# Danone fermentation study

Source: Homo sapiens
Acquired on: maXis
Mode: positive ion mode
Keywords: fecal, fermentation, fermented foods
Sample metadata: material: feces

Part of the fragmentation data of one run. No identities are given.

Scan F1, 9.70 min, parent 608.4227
m/z (Th): 90.978, 337.105, 567.001, 588.856, 605.385, 605.470, 606.378, 606.464, 606.893, 608.422
Abundance: 6, 7, 5, 8, 10, 12, 6, 9, 5, 100

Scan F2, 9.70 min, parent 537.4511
m/z (Th): 90.976, 148.985, 200.951, 216.922, 267.051, 282.282, 336.931, 385.766, 535.428, 537.450
Abundance: 4, 6, 5, 5, 4, 4, 5, 5, 8, 100

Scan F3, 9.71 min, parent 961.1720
m/z (Th): 930.623, 931.134, 931.640, 957.642, 957.684, 958.691, 958.762, 959.187, 959.656, 961.172
Abundance: 11, 9, 3, 3, 3, 8, 2, 4, 16, 100

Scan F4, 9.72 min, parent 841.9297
m/z (Th): 226.950, 430.914, 433.347, 434.355, 704.607, 783.559, 783.871, 784.550, 839.938, 840.268
Abundance: 45, 19, 100, 30, 28, 30, 22, 21, 19, 28

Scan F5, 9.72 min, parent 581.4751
m/z (Th): 90.978, 161.021, 174.019, 231.087, 578.449, 578.512, 578.907, 579.342, 579.495, 581.476
Abundance: 4, 3, 2, 3, 4, 3, 2, 2, 5, 100

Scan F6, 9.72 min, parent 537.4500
m/z (Th): 147.118, 200.950, 226.955, 265.953, 282.275, 471.340, 472.902, 534.452, 535.356, 537.448
Abundance: 4, 4, 4, 6, 9, 4, 3, 4, 5, 100

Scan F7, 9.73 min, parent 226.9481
m/z (Th): 90.977, 158.964
Abundance: 100, 37

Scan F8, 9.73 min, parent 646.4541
m/z (Th): 90.976, 267.178, 331.206, 337.106, 359.219, 361.237, 438.284, 505.328, 643.403, 643.464
Abundance: 28, 40, 22, 100, 24, 42, 40, 33, 32, 34

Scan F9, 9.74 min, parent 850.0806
m/z (Th): 337.103, 808.993, 814.521, 815.548, 840.185, 846.906, 847.109, 847.608, 847.690, 850.077
Abundance: 11, 11, 9, 10, 10, 15, 12, 13, 12, 100

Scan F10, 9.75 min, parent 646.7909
m/z (Th): 117.092, 248.164, 286.869, 305.865, 337.106, 361.236, 447.290, 505.335, 563.374, 643.508
Abundance: 31, 19, 20, 22, 100, 27, 28, 35, 19, 25

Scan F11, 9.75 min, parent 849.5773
m/z (Th): 200.947, 226.947, 808.007, 826.573, 827.571, 845.572, 846.920, 847.106, 847.599, 849.574
Abundance: 7, 6, 6, 8, 6, 11, 8, 9, 24, 100

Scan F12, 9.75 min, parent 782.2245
m/z (Th): 438.792, 496.332, 680.462, 737.505, 764.862, 779.508, 779.613, 779.657, 780.530, 782.223
Abundance: 27, 27, 29, 29, 27, 52, 39, 45, 37, 100

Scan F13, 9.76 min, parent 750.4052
m/z (Th): 226.950, 693.349, 695.341, 709.379, 710.386, 711.377, 712.377, 747.485, 747.597, 748.508
Abundance: 9, 9, 8, 100, 40, 52, 18, 17, 9, 14

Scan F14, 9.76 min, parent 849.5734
m/z (Th): 157.120, 226.951, 815.054, 827.089, 845.610, 846.908, 847.098, 847.590, 847.643, 849.575
Abundance: 4, 15, 6, 4, 6, 6, 5, 9, 7, 100

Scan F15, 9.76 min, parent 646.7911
m/z (Th): 117.091, 175.135, 186.122, 247.828, 273.186, 337.106, 359.217, 505.327, 643.493, 644.491
Abundance: 31, 50, 22, 78, 31, 100, 21, 22, 37, 23

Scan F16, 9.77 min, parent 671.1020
m/z (Th): 226.953, 385.233, 602.505, 648.111, 648.445, 648.773, 649.114, 667.789, 669.433, 669.511
Abundance: 21, 23, 27, 84, 93, 44, 28, 20, 100, 21

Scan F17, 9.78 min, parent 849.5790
m/z (Th): 209.117, 226.954, 798.057, 826.567, 827.073, 845.579, 846.575, 847.101, 847.608, 849.574
Abundance: 5, 15, 7, 11, 12, 13, 6, 6, 11, 100

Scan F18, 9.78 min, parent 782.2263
m/z (Th): 87.043, 505.334, 525.351, 554.370, 563.369, 621.433, 737.495, 778.982, 779.612, 779.652
Abundance: 78, 85, 75, 78, 68, 86, 100, 65, 74, 65

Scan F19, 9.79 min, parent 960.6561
m/z (Th): 907.606, 936.646, 937.133, 937.643, 957.159, 957.652, 958.179, 958.335, 958.682, 960.660
Abundance: 2, 2, 4, 3, 3, 8, 6, 2, 7, 100

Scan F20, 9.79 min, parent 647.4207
m/z (Th): 87.043, 117.094, 226.950, 255.157, 337.104, 380.248, 621.419, 644.444, 644.486, 647.428
Abundance: 10, 8, 9, 6, 55, 7, 7, 8, 7, 100

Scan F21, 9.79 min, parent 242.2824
m/z (Th): 85.099, 97.101, 103.065, 107.969, 125.977, 173.084, 181.179, 190.989, 233.896, 242.283
Abundance: 3, 4, 3, 7, 3, 4, 3, 3, 3, 100

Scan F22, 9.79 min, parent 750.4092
m/z (Th): 158.963, 693.345, 694.346, 701.517, 709.380, 710.383, 711.380, 712.375, 747.488, 747.555
Abundance: 9, 11, 10, 13, 100, 40, 46, 9, 13, 13

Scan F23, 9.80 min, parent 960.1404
m/z (Th): 931.626, 936.634, 937.137, 937.639, 938.135, 957.159, 957.664, 957.732, 958.173, 960.143
Abundance: 2, 3, 8, 5, 2, 4, 9, 2, 6, 100

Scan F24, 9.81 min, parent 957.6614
m/z (Th): 87.045, 226.949, 784.210, 795.531, 907.618, 936.643, 937.133, 937.640, 953.677, 957.665
Abundance: 53, 24, 26, 21, 22, 87, 100, 71, 20, 90

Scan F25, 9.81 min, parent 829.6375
m/z (Th): 226.951, 438.287, 447.290, 784.199, 811.552, 826.882, 827.562, 827.607, 827.653, 829.643
Abundance: 31, 14, 20, 16, 10, 10, 19, 10, 12, 100

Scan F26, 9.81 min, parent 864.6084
m/z (Th): 226.948, 841.581, 841.922, 842.258, 842.581, 860.582, 860.912, 861.250, 862.621, 864.599
Abundance: 45, 45, 60, 49, 19, 42, 51, 29, 21, 100

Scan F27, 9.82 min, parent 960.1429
m/z (Th): 87.044, 226.948, 936.634, 937.142, 937.637, 957.165, 957.667, 958.179, 958.341, 960.141
Abundance: 2, 2, 5, 7, 3, 6, 10, 5, 3, 100

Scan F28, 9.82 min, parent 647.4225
m/z (Th): 87.045, 175.137, 317.176, 318.171, 337.104, 363.275, 447.298, 632.425, 645.493, 647.428
Abundance: 6, 4, 5, 7, 61, 7, 5, 5, 8, 100

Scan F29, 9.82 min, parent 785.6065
m/z (Th): 782.863, 783.541, 783.875, 785.609
Abundance: 4, 78, 100, 10

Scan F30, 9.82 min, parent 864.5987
m/z (Th): 226.951, 841.588, 841.910, 842.255, 860.583, 860.920, 861.253, 861.593, 861.926, 864.603
Abundance: 23, 30, 38, 18, 38, 45, 41, 54, 16, 100

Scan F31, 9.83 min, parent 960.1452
m/z (Th): 87.043, 936.637, 937.139, 937.640, 938.150, 957.168, 957.330, 957.669, 958.185, 960.145
Abundance: 5, 7, 7, 5, 2, 5, 1, 13, 5, 100

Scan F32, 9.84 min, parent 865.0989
m/z (Th): 226.953, 841.583, 841.914, 842.251, 860.920, 861.251, 861.590, 861.926, 862.619, 865.098
Abundance: 11, 23, 11, 20, 19, 28, 16, 13, 10, 100

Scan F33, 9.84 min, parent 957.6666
m/z (Th): 87.044, 226.951, 685.517, 936.639, 937.133, 937.648, 938.142, 953.738, 955.177, 957.680
Abundance: 28, 24, 14, 60, 100, 39, 12, 12, 12, 58

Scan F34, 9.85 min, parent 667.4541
m/z (Th): 90.976, 226.949, 294.938, 362.925, 648.108, 648.778, 649.105, 665.437, 665.565, 667.452
Abundance: 6, 47, 7, 23, 14, 11, 8, 10, 10, 100

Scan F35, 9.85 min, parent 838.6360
m/z (Th): 158.962, 226.950, 429.281, 496.839, 783.537, 783.876, 784.209, 835.577, 836.599, 838.643
Abundance: 11, 23, 9, 10, 22, 16, 31, 10, 12, 100

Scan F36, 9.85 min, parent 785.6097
m/z (Th): 783.539, 783.876, 785.613
Abundance: 76, 100, 9

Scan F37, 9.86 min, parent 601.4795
m/z (Th): 90.976, 158.966, 226.951, 227.956, 261.148, 262.150, 265.963, 326.997, 362.928, 599.447
Abundance: 8, 28, 100, 9, 38, 12, 8, 8, 31, 10

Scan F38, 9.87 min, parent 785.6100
m/z (Th): 783.539, 783.875, 785.613
Abundance: 74, 100, 11

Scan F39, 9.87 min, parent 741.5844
m/z (Th): 101.073, 226.950, 417.236, 457.298, 673.499, 738.530, 739.506, 739.575, 739.594, 741.585
Abundance: 6, 6, 5, 5, 4, 5, 7, 5, 6, 100

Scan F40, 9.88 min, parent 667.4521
m/z (Th): 90.977, 226.951, 362.922, 430.919, 647.426, 648.431, 664.425, 665.473, 665.576, 667.453
Abundance: 4, 38, 9, 8, 5, 4, 4, 6, 19, 100

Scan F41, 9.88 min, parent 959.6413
m/z (Th): 87.043, 226.950, 821.487, 913.648, 936.648, 937.142, 937.643, 957.161, 957.668, 959.642
Abundance: 7, 5, 3, 3, 10, 10, 5, 5, 9, 100

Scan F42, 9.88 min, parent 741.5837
m/z (Th): 132.989, 263.182, 338.109, 343.219, 606.526, 738.515, 739.539, 739.583, 739.791, 741.585
Abundance: 6, 4, 5, 4, 5, 7, 5, 10, 5, 100

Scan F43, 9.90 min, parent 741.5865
m/z (Th): 200.951, 226.945, 607.548, 687.722, 724.247, 738.498, 738.560, 738.752, 739.589, 741.587
Abundance: 4, 5, 5, 4, 5, 7, 5, 7, 11, 100

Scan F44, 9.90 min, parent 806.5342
m/z (Th): 226.952, 735.530, 783.542, 783.877, 784.211, 784.542, 785.218, 802.547, 802.879, 803.543
Abundance: 29, 15, 79, 100, 69, 39, 16, 39, 23, 14

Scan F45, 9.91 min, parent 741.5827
m/z (Th): 226.944, 604.497, 606.530, 738.254, 738.508, 738.638, 739.017, 739.501, 739.569, 741.584
Abundance: 5, 4, 7, 7, 10, 4, 4, 3, 11, 100

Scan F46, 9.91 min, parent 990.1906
m/z (Th): 158.963, 226.948, 959.638, 960.140, 960.629, 986.687, 987.714, 988.206, 988.656, 990.188
Abundance: 7, 15, 8, 11, 6, 6, 7, 5, 25, 100

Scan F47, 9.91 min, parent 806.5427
m/z (Th): 226.951, 783.541, 783.876, 784.208, 784.545, 784.882, 802.543, 802.879, 803.213, 803.551
Abundance: 23, 59, 100, 66, 43, 27, 38, 32, 15, 23

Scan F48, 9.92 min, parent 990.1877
m/z (Th): 87.044, 216.925, 226.951, 959.647, 960.145, 960.648, 987.217, 987.716, 988.667, 990.188
Abundance: 4, 5, 15, 9, 10, 7, 6, 9, 33, 100

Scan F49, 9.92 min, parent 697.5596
m/z (Th): 158.966, 226.952, 362.925, 560.487, 561.501, 695.441, 695.491, 695.526, 695.564, 697.557
Abundance: 7, 27, 8, 9, 8, 8, 10, 11, 9, 100

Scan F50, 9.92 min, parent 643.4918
m/z (Th): 317.174, 337.102, 601.077, 640.409, 640.860, 640.914, 641.427, 641.477, 641.517, 643.491
Abundance: 43, 17, 16, 93, 15, 56, 33, 27, 16, 100

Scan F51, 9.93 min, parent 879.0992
m/z (Th): 158.957, 217.102, 843.566, 860.242, 874.612, 874.668, 875.673, 876.603, 877.599, 879.097
Abundance: 13, 23, 22, 17, 15, 17, 22, 13, 15, 100

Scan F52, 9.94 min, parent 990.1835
m/z (Th): 226.951, 959.645, 960.144, 960.654, 986.628, 986.694, 987.702, 988.225, 988.668, 990.187
Abundance: 7, 6, 5, 3, 5, 5, 8, 5, 51, 100

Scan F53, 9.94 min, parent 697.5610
m/z (Th): 158.964, 226.954, 362.934, 627.465, 667.447, 695.229, 695.380, 695.480, 695.550, 697.560
Abundance: 8, 15, 5, 5, 4, 10, 6, 9, 13, 100

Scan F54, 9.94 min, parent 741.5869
m/z (Th): 87.044, 226.955, 337.098, 441.331, 737.497, 738.250, 738.501, 739.565, 739.627, 741.583
Abundance: 5, 7, 4, 4, 5, 4, 4, 9, 5, 100

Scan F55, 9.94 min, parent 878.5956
m/z (Th): 226.952, 806.617, 807.610, 844.566, 856.598, 874.685, 875.602, 875.662, 876.645, 878.598
Abundance: 12, 12, 9, 10, 13, 17, 14, 23, 19, 100

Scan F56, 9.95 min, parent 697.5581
m/z (Th): 158.966, 226.951, 362.930, 401.231, 695.496, 695.547, 695.587, 695.719, 695.983, 697.561
Abundance: 12, 21, 17, 17, 9, 11, 10, 10, 11, 100

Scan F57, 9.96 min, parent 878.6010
m/z (Th): 843.574, 844.564, 855.583, 856.116, 871.669, 874.650, 875.672, 876.116, 876.622, 878.598
Abundance: 11, 7, 10, 10, 7, 6, 9, 8, 10, 100

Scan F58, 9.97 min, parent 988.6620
m/z (Th): 87.042, 158.963, 226.950, 961.145, 965.670, 966.164, 966.660, 986.185, 986.700, 988.664
Abundance: 5, 7, 6, 6, 8, 8, 4, 9, 5, 100

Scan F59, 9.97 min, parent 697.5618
m/z (Th): 90.977, 158.964, 226.949, 362.927, 401.223, 668.129, 694.984, 695.479, 695.534, 697.559
Abundance: 7, 18, 23, 6, 6, 5, 5, 6, 7, 100

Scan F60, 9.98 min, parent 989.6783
m/z (Th): 226.949, 965.658, 966.156, 966.654, 967.154, 986.191, 986.686, 987.208, 987.709, 989.682
Abundance: 2, 3, 6, 3, 3, 9, 6, 6, 6, 100
